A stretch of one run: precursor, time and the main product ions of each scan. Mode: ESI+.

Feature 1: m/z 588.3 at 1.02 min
peakList <- data.frame(mz = c(285.1, 187.1, 202.1, 303.1, 384.2, 286.1, 304.1, 257.1, 268.1, 402.2, 356.2, 259.1, 198.1, 275.1, 558.0, 385.2, 358.2, 157.0),
  intensity = c(100, 74, 67, 61, 29, 22, 16, 12, 12, 11, 10, 9, 9, 8, 7, 6, 6, 5))

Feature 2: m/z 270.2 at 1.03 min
peakList <- data.frame(mz = c(211.1, 183.1, 148.9, 210.9, 98.0, 166.9, 166.1, 192.9, 141.1, 150.9, 270.2, 150.9, 177.9, 195.9, 138.1, 212.1, 86.0, 149.9),
  intensity = c(100, 59, 34, 28, 23, 22, 21, 21, 19, 17, 14, 12, 10, 10, 9, 8, 7, 7))

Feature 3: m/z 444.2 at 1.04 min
peakList <- data.frame(mz = c(244.1, 147.0, 230.1, 173.1, 70.0, 130.0, 245.1, 227.1, 86.0, 148.0, 231.1, 155.0, 174.1),
  intensity = c(100, 58, 39, 33, 15, 13, 12, 11, 8, 6, 6, 4, 4))

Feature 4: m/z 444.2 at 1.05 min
peakList <- data.frame(mz = c(244.1, 147.0, 173.1, 230.1, 70.0, 130.0, 245.1, 227.1, 86.0, 133.0, 213.1),
  intensity = c(100, 46, 33, 25, 15, 14, 13, 12, 11, 5, 5))

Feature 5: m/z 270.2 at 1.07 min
peakList <- data.frame(mz = c(211.1, 148.9, 210.9, 192.9, 183.1, 167.0, 168.9, 150.9, 132.9, 195.9, 150.9, 98.0, 141.1, 184.1, 166.1, 86.0, 90.9, 170.9),
  intensity = c(100, 95, 76, 55, 46, 43, 35, 32, 24, 24, 23, 23, 20, 17, 15, 13, 12, 12))

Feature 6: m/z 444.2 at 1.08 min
peakList <- data.frame(mz = c(244.1, 147.0, 173.1, 230.1, 245.1, 70.0, 227.1, 130.0, 86.0, 71.0, 213.1, 148.0),
  intensity = c(100, 60, 34, 28, 20, 20, 18, 16, 14, 4, 4, 4))

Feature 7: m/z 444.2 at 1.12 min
peakList <- data.frame(mz = c(244.1, 147.0, 173.1, 230.1, 130.0, 245.1, 227.1, 70.0, 369.5, 86.0, 148.0, 133.0, 116.0, 358.5, 110.0, 136.9),
  intensity = c(100, 40, 26, 24, 16, 12, 11, 10, 7, 7, 5, 5, 5, 4, 4, 4))

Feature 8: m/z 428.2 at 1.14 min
peakList <- data.frame(mz = c(244.1, 147.0, 157.1, 130.0, 70.0, 245.1, 227.1, 86.0),
  intensity = c(100, 52, 20, 17, 13, 12, 10, 6))

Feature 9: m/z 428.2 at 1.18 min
peakList <- data.frame(mz = c(244.1, 147.0, 130.0, 70.0, 157.1, 245.1, 86.0, 227.1, 149.0, 159.1, 98.9, 127.0),
  intensity = c(100, 56, 16, 15, 14, 14, 7, 6, 5, 5, 4, 4))

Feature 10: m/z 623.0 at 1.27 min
peakList <- data.frame(mz = c(623.0, 540.0, 478.0, 558.0, 394.0, 476.0, 456.0, 416.0, 414.0, 331.9, 541.0, 458.0, 351.9, 479.0, 287.9, 396.0, 353.9),
  intensity = c(100, 78, 31, 25, 16, 15, 14, 13, 11, 8, 7, 5, 5, 4, 4, 4, 3))

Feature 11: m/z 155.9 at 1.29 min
peakList <- data.frame(mz = c(79.0, 72.9, 150.9, 90.9, 98.9, 100.9, 108.9, 63.9, 132.9, 95.0, 116.9, 117.5, 135.0, 130.0, 70.9),
  intensity = c(100, 28, 24, 17, 13, 11, 11, 11, 10, 9, 8, 7, 5, 4, 4))

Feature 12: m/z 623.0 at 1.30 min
peakList <- data.frame(mz = c(623.0, 540.0, 558.0, 478.0, 476.0, 394.0, 414.0, 456.0, 416.0, 541.0, 331.9, 351.9, 458.0, 289.9, 269.9, 479.0, 396.0, 291.9),
  intensity = c(100, 81, 30, 29, 22, 14, 13, 13, 12, 9, 8, 6, 5, 5, 5, 4, 4, 4))

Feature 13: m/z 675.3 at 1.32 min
peakList <- data.frame(mz = c(332.1, 235.1, 245.1, 365.1, 333.1, 185.1, 337.1, 227.0, 298.1, 344.1, 228.0, 217.1, 199.0, 70.0, 155.0),
  intensity = c(100, 23, 22, 17, 17, 13, 9, 7, 7, 6, 6, 6, 5, 5, 4))

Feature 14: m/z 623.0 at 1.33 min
peakList <- data.frame(mz = c(623.0, 540.0, 558.0, 478.0, 476.0, 456.0, 394.0, 416.0, 414.0, 541.0, 331.9, 351.9, 353.9, 458.0, 479.0, 289.9, 396.0),
  intensity = c(100, 79, 33, 32, 19, 18, 17, 13, 10, 10, 9, 8, 5, 5, 4, 4, 4))

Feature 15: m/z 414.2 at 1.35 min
peakList <- data.frame(mz = c(244.1, 147.0, 143.1, 130.0, 245.1, 293.0, 227.1, 70.0, 216.0, 275.0),
  intensity = c(100, 56, 17, 17, 10, 9, 7, 6, 6, 5))

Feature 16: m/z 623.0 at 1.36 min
peakList <- data.frame(mz = c(623.0, 540.0, 478.0, 558.0, 394.0, 476.0, 456.0, 414.0, 416.0, 541.0, 331.9, 351.9, 458.0, 353.9, 289.9, 559.0, 329.9),
  intensity = c(100, 88, 33, 30, 18, 18, 16, 15, 12, 10, 9, 8, 6, 5, 5, 4, 4))

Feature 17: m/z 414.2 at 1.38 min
peakList <- data.frame(mz = c(244.1, 147.0, 130.0, 143.1, 293.0, 70.0, 245.1, 227.1, 86.0, 216.0, 197.9, 148.0, 275.0, 337.1, 179.9, 256.9, 144.1, 87.1),
  intensity = c(100, 65, 31, 26, 25, 15, 15, 14, 12, 10, 9, 8, 7, 6, 5, 4, 4, 4))

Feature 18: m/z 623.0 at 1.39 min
peakList <- data.frame(mz = c(623.0, 540.0, 558.0, 478.0, 476.0, 394.0, 456.0, 416.0, 541.0, 414.0, 331.9, 351.9, 289.9, 458.0, 396.0, 353.9),
  intensity = c(100, 83, 32, 32, 22, 20, 15, 12, 12, 10, 9, 7, 5, 4, 4, 4))

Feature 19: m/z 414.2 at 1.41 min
peakList <- data.frame(mz = c(244.1, 147.0, 293.0, 130.0, 216.0, 70.0, 197.9, 179.9, 227.1, 143.1, 245.1, 256.9, 337.1, 275.0, 148.0, 331.1, 127.0, 277.0),
  intensity = c(100, 57, 39, 24, 19, 18, 16, 15, 15, 14, 12, 9, 9, 8, 8, 6, 6, 5))

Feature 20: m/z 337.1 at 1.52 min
peakList <- data.frame(mz = c(197.9, 216.0, 101.9, 179.9, 119.9, 137.9, 98.9, 337.1, 293.0, 218.0, 155.9, 120.0, 217.0, 199.9, 276.0, 195.0, 258.0, 116.9),
  intensity = c(100, 95, 63, 47, 25, 19, 12, 10, 9, 8, 8, 7, 7, 6, 6, 6, 6, 6))

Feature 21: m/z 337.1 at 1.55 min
peakList <- data.frame(mz = c(197.9, 216.0, 101.9, 179.9, 119.9, 137.9, 98.9, 116.9, 120.0, 293.0, 195.0, 110.0, 200.9, 276.0, 275.0, 155.9),
  intensity = c(100, 97, 46, 36, 18, 14, 9, 8, 8, 7, 7, 5, 5, 5, 5, 5))

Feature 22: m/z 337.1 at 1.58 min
peakList <- data.frame(mz = c(197.9, 216.0, 101.9, 179.9, 119.9, 293.0, 98.9, 337.1, 155.9, 137.9, 275.0, 199.9, 258.0, 276.0, 116.9, 199.0, 217.0, 120.0),
  intensity = c(100, 83, 52, 43, 22, 14, 12, 11, 10, 8, 7, 6, 6, 6, 6, 6, 6, 5))

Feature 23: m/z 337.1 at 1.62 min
peakList <- data.frame(mz = c(216.0, 197.9, 101.9, 179.9, 119.9, 293.0, 116.9, 137.9, 195.0, 337.1, 98.9, 155.9, 218.0, 110.0, 199.0, 275.0, 258.0, 276.0),
  intensity = c(100, 95, 50, 42, 26, 13, 11, 10, 10, 9, 8, 8, 8, 7, 7, 7, 6, 6))

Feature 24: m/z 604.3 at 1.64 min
peakList <- data.frame(mz = c(419.2, 270.1, 171.0, 242.1, 420.2, 249.1, 186.1, 143.0, 421.2, 172.0, 245.1, 150.0, 250.1, 344.2, 157.1, 163.0, 129.0, 153.0),
  intensity = c(100, 68, 66, 39, 22, 20, 19, 18, 10, 9, 9, 9, 7, 7, 6, 6, 6, 6))

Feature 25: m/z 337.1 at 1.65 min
peakList <- data.frame(mz = c(216.0, 197.9, 101.9, 179.9, 119.9, 98.9, 137.9, 293.0, 120.0, 116.9, 337.1, 155.9, 199.0, 276.0, 218.0, 217.0, 129.1, 275.0),
  intensity = c(100, 97, 59, 50, 34, 19, 17, 15, 15, 14, 13, 8, 8, 7, 7, 6, 6, 5))

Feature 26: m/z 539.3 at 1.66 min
peakList <- data.frame(mz = c(127.0, 155.0, 215.1, 539.3, 385.2, 482.3, 325.1, 268.1, 483.3, 156.1, 128.0, 171.0, 272.1, 250.1, 70.0, 216.1, 228.1, 326.1),
  intensity = c(100, 72, 50, 40, 32, 20, 19, 16, 14, 11, 11, 10, 9, 8, 8, 8, 7, 6))

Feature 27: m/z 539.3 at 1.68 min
peakList <- data.frame(mz = c(127.0, 155.0, 215.1, 539.3, 385.2, 482.3, 325.1, 70.0, 268.1, 171.0, 339.2, 386.2, 156.1, 216.1, 483.3, 203.1, 272.1, 128.0),
  intensity = c(100, 80, 67, 58, 48, 27, 23, 21, 15, 13, 12, 11, 11, 9, 9, 8, 8, 8))

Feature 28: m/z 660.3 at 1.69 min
peakList <- data.frame(mz = c(373.2, 171.0, 284.1, 571.3, 374.2, 256.1, 159.0, 367.2, 288.1, 302.1, 131.0, 171.1, 543.3, 660.3, 86.0, 143.1, 187.0, 458.2),
  intensity = c(100, 48, 37, 29, 21, 19, 16, 14, 11, 11, 9, 9, 9, 9, 8, 8, 8, 7))

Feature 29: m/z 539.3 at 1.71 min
peakList <- data.frame(mz = c(127.0, 155.0, 215.1, 539.3, 385.2, 482.3, 268.1, 325.1, 70.0, 250.1, 128.1, 272.1, 171.0, 337.1, 386.2, 216.1, 143.0, 483.3),
  intensity = c(100, 84, 69, 56, 56, 33, 24, 23, 20, 16, 14, 12, 12, 9, 8, 8, 8, 7))

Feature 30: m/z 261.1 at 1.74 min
peakList <- data.frame(mz = c(98.9, 116.9, 135.0, 201.0, 136.0, 107.0, 186.0, 183.0, 153.0, 168.0, 98.0, 159.0, 157.0, 154.0, 155.0, 177.0, 141.0, 91.0),
  intensity = c(100, 43, 37, 37, 25, 23, 21, 19, 12, 11, 11, 10, 10, 7, 7, 5, 5, 4))

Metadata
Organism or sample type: Akkermansia muciniphila
Instrument: impact HD
Treatment: coffee extract
Strain: ATCC BAA-835
Setting: anaerobic
Medium: diluted BHI
Extract: 50% methanol-water
Time: 48 h
Project: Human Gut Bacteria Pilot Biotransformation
